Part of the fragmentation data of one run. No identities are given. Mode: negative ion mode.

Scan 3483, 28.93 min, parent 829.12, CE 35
-----
607.19	3
609.05	100
668.29	4
710.03	4
724.21	2
727.82	9
741.28	17
742.19	3
743.06	7
768.91	2
772.00	3
780.77	3
781.65	2
782.79	10
785.90	3
809.05	31
809.77	7
810.45	5
-----

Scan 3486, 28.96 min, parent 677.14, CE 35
-----
607.21	2
608.99	100
610.06	14
630.77	5
653.05	2
-----

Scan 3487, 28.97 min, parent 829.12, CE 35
-----
606.99	8
608.48	15
609.18	100
637.45	2
668.00	6
693.40	5
709.94	7
723.08	11
724.13	4
727.10	4
727.73	13
731.32	2
741.13	45
742.06	10
744.42	3
759.00	4
760.26	3
769.84	6
780.68	3
781.78	13
782.76	12
795.88	2
797.21	5
809.07	26
810.10	21
810.78	3
812.15	7
-----

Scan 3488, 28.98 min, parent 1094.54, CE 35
-----
801.62	2
1046.06	15
1047.03	13
1048.19	100
1048.83	2
1069.86	3
-----

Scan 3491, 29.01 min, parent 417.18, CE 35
-----
207.02	84
208.10	15
209.08	4
274.93	18
304.01	100
304.99	14
306.05	6
347.88	67
348.89	68
349.94	7
369.95	4
371.46	5
373.05	5
379.97	4
-----

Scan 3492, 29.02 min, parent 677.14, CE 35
-----
607.20	5
608.98	100
610.08	16
630.00	3
630.90	5
-----

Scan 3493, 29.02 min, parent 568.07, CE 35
-----
206.87	14
218.87	4
304.03	14
323.02	2
347.77	100
348.40	2
430.85	2
440.84	2
457.08	3
499.82	3
500.58	3
508.52	3
510.64	2
521.04	20
521.89	6
523.15	52
524.36	19
525.32	4
548.06	3
550.33	4
-----

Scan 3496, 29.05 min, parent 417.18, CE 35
-----
206.99	100
208.01	9
209.07	4
274.95	17
304.07	79
305.14	12
306.23	4
347.80	62
348.82	61
349.91	13
370.05	4
371.00	4
372.80	6
-----

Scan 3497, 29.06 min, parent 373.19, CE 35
-----
112.97	5
130.83	4
142.97	4
144.94	5
149.12	2
161.02	7
178.99	78
235.78	12
284.84	7
286.89	5
288.92	26
289.63	8
302.84	3
303.92	9
304.83	33
305.91	7
310.67	6
312.66	12
313.80	7
314.97	15
316.84	6
326.08	13
326.91	23
327.62	20
328.75	100
329.62	22
330.48	4
341.20	4
-----

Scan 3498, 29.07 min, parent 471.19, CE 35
-----
263.05	100
264.09	11
287.12	2
304.95	8
309.03	3
364.72	6
424.79	89
425.88	13
451.94	3
-----

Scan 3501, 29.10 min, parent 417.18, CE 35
-----
206.98	100
208.09	14
208.93	4
274.85	17
275.92	2
280.76	3
304.04	87
305.04	20
306.09	5
347.76	63
348.82	73
349.94	8
358.75	3
369.93	6
370.79	3
372.02	4
373.02	11
379.98	4
-----

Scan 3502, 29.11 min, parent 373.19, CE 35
-----
112.96	11
118.84	11
143.03	18
148.72	6
161.00	24
178.89	100
218.91	3
235.85	13
243.16	5
276.28	5
282.80	5
288.11	7
288.88	18
303.88	12
304.85	30
305.92	6
311.20	3
312.90	13
314.88	12
316.96	4
325.85	6
326.81	23
328.06	36
328.76	68
329.77	30
330.89	4
351.76	3
354.58	3
-----

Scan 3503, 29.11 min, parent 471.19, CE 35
-----
263.00	100
264.01	16
305.06	5
305.99	3
379.95	3
401.70	2
424.78	87
425.83	9
426.76	2
-----

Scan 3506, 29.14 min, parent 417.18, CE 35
-----
207.04	100
208.08	11
209.07	4
274.93	14
304.05	90
305.20	15
306.15	6
347.83	63
348.93	62
349.84	15
369.86	4
370.80	5
372.27	2
373.09	11
380.05	2
-----

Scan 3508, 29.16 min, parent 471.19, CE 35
-----
263.00	100
264.15	18
305.02	9
308.86	5
364.40	4
365.07	3
424.76	86
425.76	13
426.98	2
-----

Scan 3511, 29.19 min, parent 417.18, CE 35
-----
207.05	100
208.03	13
208.97	4
274.84	12
275.88	3
304.05	99
305.00	11
306.13	6
347.86	74
348.85	58
349.92	13
370.01	5
373.01	20
398.98	3
-----

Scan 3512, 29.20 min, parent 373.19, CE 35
-----
112.95	14
115.06	2
119.01	4
131.00	7
142.94	20
148.86	3
161.08	28
179.03	100
180.09	5
181.08	3
219.18	4
220.79	2
235.96	14
287.85	8
288.93	26
299.37	2
304.85	22
305.80	6
313.16	16
314.92	11
316.84	3
326.84	19
327.88	10
328.82	73
329.82	15
330.94	4
353.82	3
355.77	3
-----

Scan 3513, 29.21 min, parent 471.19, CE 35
-----
263.03	100
264.11	15
304.90	8
308.74	4
364.13	2
364.83	4
424.79	78
425.87	11
-----

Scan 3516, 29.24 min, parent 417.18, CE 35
-----
206.97	100
208.05	10
209.07	6
274.94	16
276.90	2
303.98	94
305.04	13
306.17	7
347.82	65
348.86	63
349.90	10
358.10	2
360.49	2
369.97	5
370.89	4
372.95	18
379.97	3
-----

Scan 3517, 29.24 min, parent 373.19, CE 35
-----
112.87	11
119.03	10
124.74	2
130.77	9
143.01	24
148.95	4
160.89	24
161.82	3
178.86	100
221.08	3
235.91	5
287.22	5
288.65	14
304.06	3
304.96	20
305.98	3
311.40	5
313.02	13
314.71	8
316.67	4
326.79	12
327.83	17
328.76	52
329.88	12
341.24	2
345.01	3
356.20	3
357.06	3
-----

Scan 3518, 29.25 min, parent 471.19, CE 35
-----
263.04	100
264.02	15
305.02	7
308.91	4
364.66	4
424.81	83
425.81	11
-----

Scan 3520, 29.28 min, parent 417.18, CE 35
-----
206.96	100
207.99	10
209.09	5
274.92	20
304.02	88
305.04	17
306.07	5
347.88	56
348.90	64
349.94	9
358.81	2
369.99	3
371.01	4
373.07	20
379.84	3
-----

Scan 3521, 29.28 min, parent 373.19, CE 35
-----
112.92	14
118.97	13
131.01	5
142.91	27
148.90	3
161.08	14
178.87	100
218.85	3
235.83	4
236.87	2
237.88	5
287.17	3
288.34	9
288.94	14
301.17	2
303.78	3
304.87	17
312.90	15
314.20	2
314.95	4
326.04	5
326.78	15
328.10	21
328.87	42
329.81	17
340.94	5
-----

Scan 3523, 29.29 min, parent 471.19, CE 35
-----
263.05	90
264.11	17
304.94	6
308.83	4
364.72	3
424.76	100
425.78	14
426.92	3
-----

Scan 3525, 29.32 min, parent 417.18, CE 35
-----
206.96	100
208.05	11
209.09	5
274.95	14
276.18	2
304.02	90
305.09	17
306.20	5
347.90	67
348.91	73
349.83	8
369.92	7
370.99	4
372.97	17
379.80	4
-----

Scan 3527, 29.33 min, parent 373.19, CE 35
-----
112.92	9
119.09	9
143.08	14
144.13	2
150.92	3
161.00	7
178.92	100
231.33	2
232.17	3
235.96	3
282.77	3
284.82	3
286.81	4
287.84	5
288.91	23
304.91	15
313.01	14
313.85	3
314.90	2
325.89	4
326.57	6
328.01	16
328.74	59
329.87	9
345.05	2
346.87	2
354.30	3
355.57	3
-----

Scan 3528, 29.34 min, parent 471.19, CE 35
-----
160.98	2
263.06	100
264.05	13
305.02	5
308.82	2
364.80	3
424.76	95
425.81	11
426.89	4
-----

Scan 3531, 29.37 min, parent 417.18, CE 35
-----
206.96	100
208.07	13
209.07	4
274.95	18
303.98	82
305.00	16
306.06	5
347.78	70
348.81	70
349.89	8
370.03	6
370.94	2
372.99	6
379.96	5
-----

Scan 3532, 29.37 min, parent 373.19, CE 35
-----
112.92	8
131.20	5
142.87	4
161.05	20
179.05	73
235.95	20
249.17	4
264.98	6
282.72	4
288.98	23
290.01	6
304.05	11
304.86	34
308.11	6
313.04	26
313.95	5
314.89	17
316.09	6
325.85	6
326.82	40
328.02	31
328.79	100
329.83	33
330.93	10
335.93	7
345.00	12
353.05	4
354.78	7
-----

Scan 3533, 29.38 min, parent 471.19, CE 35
-----
263.04	67
264.11	13
305.08	5
308.62	3
364.68	2
424.79	100
425.79	10
426.86	8
-----

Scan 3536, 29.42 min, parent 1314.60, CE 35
-----
1268.35	100
-----

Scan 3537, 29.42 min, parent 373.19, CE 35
-----
108.97	3
113.03	4
143.04	12
149.07	3
161.02	8
178.98	51
210.74	5
235.80	15
282.96	6
284.85	4
287.12	4
288.99	41
289.92	6
301.09	5
304.05	10
304.83	50
305.72	7
313.12	18
313.99	5
314.97	14
326.66	50
327.81	26
328.80	100
329.87	15
330.79	8
334.80	7
339.92	6
344.42	5
-----

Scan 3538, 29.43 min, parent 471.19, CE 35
-----
263.04	39
264.14	9
304.99	3
424.76	100
425.84	13
426.84	8
427.75	3
-----

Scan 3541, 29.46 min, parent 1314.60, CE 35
-----
1268.35	100
-----

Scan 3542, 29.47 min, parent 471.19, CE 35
-----
262.98	27
264.00	3
304.76	3
364.56	2
402.22	3
424.86	100
425.82	9
426.98	11
-----

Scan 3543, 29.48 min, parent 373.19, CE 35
-----
119.03	7
160.98	9
178.91	37
202.64	4
232.31	4
235.91	20
236.95	6
238.84	4
282.89	4
286.05	6
288.76	58
290.83	4
302.82	5
303.94	17
304.96	34
312.29	6
313.35	11
314.59	13
315.50	9
316.41	6
326.58	45
327.68	57
328.80	100
329.83	29
330.86	13
334.72	10
341.03	6
354.97	5
-----

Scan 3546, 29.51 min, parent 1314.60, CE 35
-----
1268.25	100
-----

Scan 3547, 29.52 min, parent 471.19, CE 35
-----
263.03	9
424.89	100
426.00	2
426.96	12
-----

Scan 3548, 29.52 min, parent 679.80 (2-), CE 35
-----
441.81	3
477.12	2
526.89	4
610.18	15
611.16	7
632.56	7
633.75	14
634.70	2
643.32	2
653.00	4
656.69	100
657.82	9
661.83	3
1268.35	31
1269.34	16
1270.37	3
1314.22	3
-----

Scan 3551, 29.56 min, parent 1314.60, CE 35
-----
1268.35	100
-----

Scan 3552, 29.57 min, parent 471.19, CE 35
-----
263.05	6
402.83	2
424.25	5
424.87	100
425.78	6
426.91	19
-----

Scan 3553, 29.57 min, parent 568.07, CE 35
-----
207.00	24
218.88	6
303.98	12
343.07	3
347.85	100
348.69	5
498.53	5
499.69	6
500.87	8
511.43	2
520.28	5
521.06	24
521.86	9
522.57	7
523.32	24
524.23	6
525.79	3
-----

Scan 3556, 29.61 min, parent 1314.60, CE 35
-----
1268.27	100
-----

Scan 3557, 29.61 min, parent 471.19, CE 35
-----
263.07	8
402.59	3
424.86	100
425.89	5
427.04	20
-----

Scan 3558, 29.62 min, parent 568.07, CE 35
-----
207.01	24
218.81	5
289.40	2
304.10	22
324.93	4
347.80	100
348.88	4
405.92	4
430.86	4
468.89	2
499.79	4
500.63	8
520.28	3
521.08	32
521.91	16
522.72	9
523.35	25
524.36	8
525.23	2
548.81	4
549.78	3
551.09	4
-----

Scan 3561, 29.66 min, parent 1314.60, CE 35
-----
1268.31	100
-----

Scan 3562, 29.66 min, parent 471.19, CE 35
-----
263.07	4
282.99	2
402.85	3
424.81	100
426.08	6
427.06	30
-----

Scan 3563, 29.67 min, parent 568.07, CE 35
-----
207.04	21
218.94	8
304.10	24
343.20	2
347.90	100
432.66	3
481.24	3
498.95	5
500.86	10
510.67	3
520.97	16
522.01	4
523.30	28
524.25	4
551.11	2
-----

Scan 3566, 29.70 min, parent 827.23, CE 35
-----
723.12	20
724.12	8
741.08	60
742.20	21
797.06	8
798.07	3
809.04	100
810.07	39
-----

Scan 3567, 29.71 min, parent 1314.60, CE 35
-----
1268.33	100
-----

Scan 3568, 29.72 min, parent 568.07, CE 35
-----
206.96	18
218.80	4
304.08	14
316.78	2
347.78	100
348.74	6
357.72	2
433.00	4
482.30	2
498.77	6
501.02	4
520.93	13
521.96	9
523.22	19
-----
